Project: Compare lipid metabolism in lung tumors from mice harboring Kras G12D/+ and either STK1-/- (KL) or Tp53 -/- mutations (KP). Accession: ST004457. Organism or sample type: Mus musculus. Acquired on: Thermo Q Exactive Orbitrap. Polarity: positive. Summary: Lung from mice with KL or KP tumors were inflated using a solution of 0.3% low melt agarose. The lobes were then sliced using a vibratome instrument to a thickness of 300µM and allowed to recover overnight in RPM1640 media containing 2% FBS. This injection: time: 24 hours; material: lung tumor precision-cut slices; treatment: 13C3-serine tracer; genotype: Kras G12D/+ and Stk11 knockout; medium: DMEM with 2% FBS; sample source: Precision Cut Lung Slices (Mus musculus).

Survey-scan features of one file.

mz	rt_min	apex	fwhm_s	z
804.590	12.38	1.6e6	6	-
1311.850	12.38	1.4e6	9	-
697.592	12.38	1.3e6	8	-
974.815	12.38	1.2e6	5	1
954.830	12.38	9.2e5	6	-
801.561	12.38	9.1e5	4	-
823.603	12.38	7.4e5	4	-
762.543	12.39	6.1e6	5	1
906.790	12.39	4.2e6	8	-
814.661	12.39	4.1e6	8	-
832.582	12.39	3.9e6	6	1
1536.132	12.39	3.6e6	10	1
704.559	12.39	2.1e6	5	1
690.543	12.39	1.7e6	15	-
613.482	12.39	1.3e6	5	-
731.691	12.39	1.3e6	12	-
705.590	12.39	9.9e5	15	-
1602.145	12.40	6.7e6	4	1
780.589	12.40	2.0e6	10	-
1541.133	12.40	1.6e6	6	-
1558.177	12.41	4.6e6	4	1
1535.181	12.42	4.4e6	5	1
1560.097	12.42	4.1e6	4	1
860.615	12.42	2.9e6	6	1
1442.096	12.42	1.5e6	7	-
1354.893	12.42	8.8e5	4	-
1467.156	12.43	5.8e6	4	-
1502.113	12.43	5.4e6	6	-
1552.170	12.43	4.3e6	5	1
790.535	12.43	3.1e6	8	-
1444.110	12.43	2.0e6	11	1
1492.074	12.43	2.0e6	8	1
1477.140	12.43	1.4e6	4	-
781.592	12.43	1.3e6	12	-
606.509	12.44	5.1e6	6	-
1494.088	12.44	2.8e6	5	1
1517.133	12.44	2.4e6	6	-
806.606	12.44	1.6e6	8	1
1488.171	12.44	1.5e6	5	-
1532.147	12.44	1.4e6	3	-
1563.110	12.44	1.1e6	6	1
1595.245	12.44	1.0e6	3	-
590.485	12.44	9.6e5	4	-
627.518	12.44	9.0e5	7	-
1577.203	12.44	8.4e5	3	-
627.534	12.45	6.1e6	7	1
1534.177	12.45	3.6e6	7	-
627.502	12.45	9.6e5	7	-
728.020	12.45	7.0e5	4	-
1466.151	12.45	6.3e6	6	-
1503.117	12.45	5.0e6	6	-
1450.121	12.45	2.7e6	6	1
791.538	12.45	1.7e6	9	-
1312.855	12.45	1.5e6	7	-
589.482	12.45	1.5e6	6	-
908.797	12.45	9.6e5	4	-
1513.183	12.45	8.8e5	12	-
1340.877	12.45	8.1e5	6	-
1462.120	12.46	7.1e6	5	1
740.557	12.46	6.1e6	10	1
1337.867	12.46	4.9e6	11	1
1512.094	12.46	4.7e6	4	1
603.534	12.46	2.8e6	7	1
790.612	12.46	2.6e6	7	-
1468.164	12.46	2.5e6	6	1
1527.219	12.46	2.0e6	6	-
607.512	12.46	1.7e6	6	-
1524.135	12.46	8.1e5	4	1
1469.074	12.46	7.9e5	3	-
738.542	12.47	8.2e6	13	1
1444.070	12.47	1.9e6	5	1
886.631	12.47	1.6e6	8	1
1443.098	12.47	1.5e6	9	-
1394.094	12.48	2.7e6	5	1
509.456	12.48	1.1e6	5	-
1410.088	12.48	9.4e5	3	-
728.559	12.49	4.0e6	6	1
1420.072	12.49	9.4e5	3	1
840.647	12.49	8.8e5	3	-
1554.188	12.50	2.6e6	7	1
1529.232	12.50	1.3e6	6	1
697.591	12.50	7.8e5	3	-
1532.193	12.51	6.2e6	8	-
1396.109	12.51	3.4e6	5	1
565.482	12.51	1.0e6	7	-
698.509	12.51	8.5e5	5	-
1493.171	12.51	8.4e5	4	-
1470.174	12.51	8.4e5	5	-
1556.198	12.51	5.0e6	6	1
1446.124	12.51	1.8e6	12	1
1498.203	12.51	1.6e6	7	-
1461.107	12.51	8.5e5	6	-
771.636	12.52	1.6e6	6	-
1528.127	12.52	1.3e6	4	1
549.478	12.52	1.2e6	8	-
639.498	12.52	9.5e5	5	-
782.605	12.53	3.3e6	6	1
537.535	12.53	1.8e6	5	1
714.544	12.53	1.6e6	4	-
866.798	12.53	1.2e6	22	-
1426.117	12.53	8.2e5	8	1
829.678	12.54	5.0e6	5	1
1499.213	12.54	4.8e6	5	1
1513.140	12.54	2.6e6	7	-
1516.158	12.54	1.5e6	4	-
1494.187	12.55	3.0e6	4	1
905.818	12.55	2.5e6	10	1
1496.102	12.56	1.6e6	7	-
758.604	12.56	1.3e6	7	-
826.677	12.56	1.3e6	4	-
1462.160	12.56	1.3e6	7	1
1489.179	12.56	1.2e6	3	-
1458.168	12.56	1.2e6	6	-
1503.158	12.56	1.1e6	7	-
1498.112	12.56	9.4e5	4	-
895.757	12.56	8.3e5	6	-
551.632	12.57	6.5e6	9	1
1464.174	12.57	5.5e6	7	1
970.719	12.57	3.3e6	6	1
778.575	12.57	3.2e6	4	-
778.625	12.57	2.8e6	5	-
764.559	12.57	2.5e6	8	1
1514.192	12.57	2.2e6	5	1
685.204	12.57	1.2e6	2	1
828.641	12.57	1.1e6	5	-
1447.089	12.57	8.4e5	8	-
1422.125	12.58	5.6e6	5	1
1436.104	12.58	2.6e6	5	1
1470.086	12.58	2.5e6	4	1
684.203	12.58	1.6e6	4	-
597.487	12.58	1.6e6	6	1
1428.077	12.58	1.0e6	8	1
863.789	12.58	9.4e5	23	-
577.519	12.58	8.1e5	7	-
764.676	12.58	4.2e6	12	1
824.769	12.58	3.6e6	20	1
1472.141	12.58	3.6e6	5	1
615.498	12.58	3.1e6	6	1
956.806	12.58	2.6e6	11	-
1420.111	12.58	2.0e6	5	1
661.612	12.58	1.7e6	6	1
1502.154	12.58	1.1e6	9	-
1488.176	12.58	7.8e5	3	-
827.779	12.59	8.1e6	18	-
797.652	12.59	7.8e6	6	1
1404.079	12.59	3.5e6	4	1
575.540	12.59	3.0e6	5	1
1520.104	12.59	1.5e6	7	-
570.508	12.59	1.4e6	4	-
1485.108	12.59	1.1e6	5	-
1426.062	12.59	1.0e6	3	-
1476.079	12.59	9.7e5	5	-
802.574	12.59	9.4e5	6	-
1439.118	12.59	9.1e5	4	-
909.772	12.59	7.0e5	10	-
1466.186	12.60	5.9e6	7	1
1448.140	12.60	2.2e6	5	1
1471.131	12.60	1.7e6	11	-
611.539	12.60	1.7e6	6	1
1490.188	12.60	1.5e6	6	1
562.527	12.60	1.5e6	4	-
924.802	12.60	1.1e6	6	1
551.503	12.60	1.0e6	11	-
808.621	12.60	9.3e5	9	-
598.540	12.60	8.4e5	10	-
813.546	12.60	7.3e5	4	-
1544.107	12.60	7.0e5	10	-
1454.095	12.61	6.5e6	4	1
813.769	12.61	5.3e6	12	1
540.503	12.61	4.9e6	5	1
755.567	12.61	4.5e6	4	1
1505.115	12.61	2.7e6	5	-
561.524	12.61	2.3e6	6	-
865.795	12.61	1.9e6	15	-
862.785	12.61	1.8e6	13	-
974.817	12.61	1.4e6	18	-
1191.809	12.61	1.3e6	5	1
1540.205	12.61	9.9e5	11	1
704.523	12.61	7.9e5	11	-
904.814	12.62	6.8e6	19	-
828.783	12.62	4.4e6	10	1
873.763	12.62	4.1e6	12	-
774.541	12.62	3.6e6	9	-
535.472	12.62	2.1e6	6	1
1521.109	12.62	1.4e6	6	1
826.776	12.62	1.3e6	14	-
875.709	12.62	1.0e6	13	1
1438.115	12.62	1.0e6	8	-
908.797	12.62	9.8e5	13	-
592.501	12.62	8.7e5	12	-
853.795	12.62	8.1e5	6	-
1477.083	12.62	7.0e5	4	-
690.517	12.62	6.9e5	5	-
1499.162	12.63	2.8e6	6	-
1468.129	12.63	1.5e6	15	-
990.745	12.63	1.4e6	5	1
1473.103	12.63	9.9e5	7	-
716.596	12.63	7.2e5	6	-
756.634	12.64	2.3e6	6	1
1457.111	12.64	2.2e6	6	-
1407.094	12.64	1.6e6	5	-
1564.166	12.64	1.3e6	12	1
832.775	12.64	1.0e6	16	-
1176.817	12.64	7.5e5	4	-
862.631	12.65	6.2e6	15	1
1342.927	12.65	4.2e6	4	1
1492.203	12.65	3.0e6	5	1
1533.199	12.65	2.8e6	12	1
884.769	12.65	1.6e6	13	1
689.513	12.65	1.5e6	5	-
1450.154	12.65	1.5e6	4	1
1313.866	12.65	1.4e6	7	1
685.435	12.65	1.4e6	5	-
690.579	12.65	9.7e5	6	-
847.640	12.65	7.0e5	4	-
848.616	12.65	4.4e6	5	1
1108.771	12.65	2.6e6	4	1
1528.110	12.65	2.1e6	7	1
591.498	12.65	2.1e6	15	-
1478.094	12.65	2.0e6	5	1
510.524	12.65	1.7e6	4	1
1496.145	12.65	1.7e6	6	-
1339.881	12.65	1.7e6	5	-
607.391	12.65	1.6e6	5	-
1542.220	12.65	1.5e6	6	1
1500.169	12.65	1.5e6	9	-
862.821	12.65	1.4e6	3	-
1472.098	12.65	1.2e6	11	-
723.510	12.65	9.2e5	4	-
874.767	12.65	8.7e5	8	-
815.776	12.65	8.4e5	12	-
779.567	12.66	2.6e6	3	-
798.541	12.66	2.4e6	4	1
1583.218	12.66	1.6e6	11	-
1522.160	12.66	1.6e6	4	1
1516.202	12.66	1.1e6	9	-
835.668	12.67	3.3e6	7	1
1546.118	12.67	1.7e6	7	1
850.767	12.67	1.5e6	6	-
957.809	12.67	1.4e6	7	-
1511.125	12.67	1.4e6	11	-
1552.111	12.67	1.3e6	3	1
1458.119	12.67	1.2e6	4	-
1588.166	12.67	1.2e6	3	1
644.524	12.67	1.1e6	4	-
1609.231	12.67	1.0e6	3	-
1325.866	12.67	9.0e5	7	1
839.552	12.67	7.8e5	6	-
1563.155	12.67	7.3e5	9	-
563.540	12.68	1.6e6	6	-
1340.885	12.68	1.4e6	6	1
1542.962	12.68	1.1e6	6	1
813.546	12.68	9.4e5	12	-
837.547	12.68	7.6e5	8	-
1501.175	12.68	7.4e5	6	-
1508.198	12.69	7.4e6	5	1
524.540	12.69	5.2e6	5	1
825.619	12.69	4.5e6	7	-
647.503	12.69	1.4e6	6	-
844.605	12.69	1.3e6	9	-
1536.134	12.69	9.2e5	4	-
1466.148	12.70	1.8e6	4	1
1586.215	12.70	9.1e5	5	-
624.236	12.70	7.6e5	4	-
867.683	12.70	7.2e5	5	-
1538.152	12.71	5.4e6	5	1
1558.213	12.71	4.6e6	6	1
1574.208	12.71	3.1e6	5	1
665.513	12.71	2.8e6	6	-
1548.190	12.71	1.9e6	6	1
1598.208	12.71	1.1e6	7	-
1496.161	12.72	8.0e6	7	1
824.615	12.72	7.9e6	6	-
1482.182	12.72	6.1e6	7	1
1134.787	12.72	2.9e6	8	1
666.517	12.72	2.0e6	4	-
1572.191	12.72	1.6e6	8	-
1547.243	12.72	1.5e6	15	1
1521.231	12.72	9.4e5	4	1
1532.153	12.72	7.9e5	5	1
1494.144	12.72	1.8e6	6	-
736.611	12.72	1.7e6	6	-
1521.166	12.72	1.0e6	4	-
1580.199	12.72	9.9e5	5	-
551.503	12.72	7.8e5	9	-
823.661	12.72	7.0e5	5	-
800.615	12.73	7.8e6	10	-
788.662	12.73	3.1e6	5	-
1530.121	12.73	1.7e6	10	-
801.559	12.73	7.9e5	9	-
1473.107	12.73	7.9e5	3	-
1556.303	12.73	7.9e5	3	-
785.586	12.74	5.9e6	8	-
1504.109	12.74	4.0e6	5	1
802.574	12.74	2.5e6	6	-
821.588	12.74	1.6e6	7	-
1582.214	12.74	1.5e6	9	-
793.702	12.74	8.5e5	4	-
895.839	12.74	7.5e5	9	-
1541.169	12.75	3.0e6	9	-
822.657	12.75	1.9e6	4	-
1481.116	12.75	1.4e6	8	-
1491.154	12.75	1.4e6	9	1
1562.212	12.75	7.8e5	5	-
1565.172	12.75	7.7e5	7	-
775.544	12.76	2.1e6	6	-
1531.129	12.76	1.8e6	8	1
620.524	12.76	1.1e6	4	-
972.734	12.76	9.2e5	5	-
1591.186	12.76	8.2e5	3	-
876.669	12.76	7.4e5	4	-
744.665	12.77	4.7e6	19	1
801.619	12.77	4.2e6	10	1
555.477	12.77	3.1e6	5	1
820.585	12.77	2.8e6	6	-
1600.224	12.77	2.7e6	5	1
809.741	12.77	2.5e6	13	1
623.503	12.77	2.2e6	6	1
764.674	12.77	1.6e6	5	-
687.628	12.77	1.4e6	5	1
803.576	12.77	1.3e6	6	-
1535.216	12.77	1.3e6	14	-
716.594	12.77	1.2e6	9	-
975.820	12.77	1.1e6	19	-
821.742	12.77	1.0e6	5	-
531.462	12.77	8.1e5	7	-
612.543	12.77	7.8e5	5	-
538.519	12.77	7.5e5	7	-
563.464	12.78	7.4e6	4	1
953.826	12.78	5.1e6	35	1
641.513	12.78	4.3e6	6	1
791.612	12.78	2.1e6	3	-
800.556	12.78	1.9e6	10	-
583.529	12.78	1.7e6	3	-
1103.939	12.78	1.7e6	3	1
894.754	12.78	1.4e6	15	-
925.725	12.79	3.4e6	7	-
893.832	12.79	2.9e6	13	1
596.524	12.79	2.4e6	5	1
851.709	12.79	1.9e6	6	-
860.613	12.79	1.4e6	8	-
580.593	12.79	1.0e6	3	-
782.650	12.79	8.7e5	9	-
927.731	12.79	9.6e5	8	-
1538.205	12.79	9.1e5	6	-
579.438	12.79	8.6e5	5	-
983.873	12.79	8.4e5	11	-
981.866	12.79	8.1e5	5	-
1584.233	12.80	2.0e6	5	-
703.574	12.80	1.8e6	13	-
858.753	12.80	1.8e6	7	1
561.487	12.80	1.6e6	5	-
807.634	12.80	1.4e6	6	1
618.566	12.80	1.3e6	5	-
704.523	12.80	9.5e5	5	-
1542.181	12.81	3.0e6	6	1
1566.181	12.81	1.6e6	6	-
846.636	12.81	1.2e6	6	1
691.621	12.81	1.2e6	12	-
851.633	12.81	1.0e6	11	-
639.496	12.81	7.0e5	4	-
734.604	12.82	7.6e6	6	-
617.513	12.82	5.8e6	5	1
1498.120	12.82	1.7e6	5	1
1550.209	12.83	8.1e6	6	1
1522.177	12.83	4.2e6	12	-
1585.237	12.83	1.8e6	4	1
1509.162	12.83	1.4e6	6	1
1554.224	12.83	1.0e6	4	-
613.555	12.83	9.1e5	5	-
1611.252	12.83	8.7e5	7	-
730.575	12.84	4.7e6	7	1
1573.261	12.84	4.2e6	8	1
1534.175	12.84	4.1e6	5	1
708.556	12.84	3.7e6	8	-
1626.240	12.84	3.0e6	5	1
1492.128	12.84	2.4e6	3	1
1560.234	12.84	2.2e6	6	1
574.555	12.84	1.5e6	7	-
1567.186	12.84	1.4e6	6	1
1520.160	12.84	1.3e6	8	-
826.571	12.84	1.2e6	7	-
893.778	12.84	7.4e5	4	-
605.550	12.85	3.8e6	6	1
1584.187	12.85	1.8e6	4	-
1597.317	12.85	1.5e6	6	-
1524.134	12.85	1.2e6	5	1
1523.181	12.86	3.0e6	13	-
800.598	12.86	1.5e6	7	-
655.565	12.86	1.4e6	6	-
1589.235	12.86	1.2e6	6	-
1542.144	12.86	1.2e6	3	1
1502.145	12.86	1.0e6	6	-
1571.246	12.86	1.1e6	6	-
805.680	12.86	1.0e6	8	-
769.621	12.87	7.7e6	7	1
808.666	12.87	7.0e6	6	1
716.558	12.87	3.1e6	9	1
1565.232	12.87	2.3e6	7	1
1563.219	12.87	1.7e6	5	1
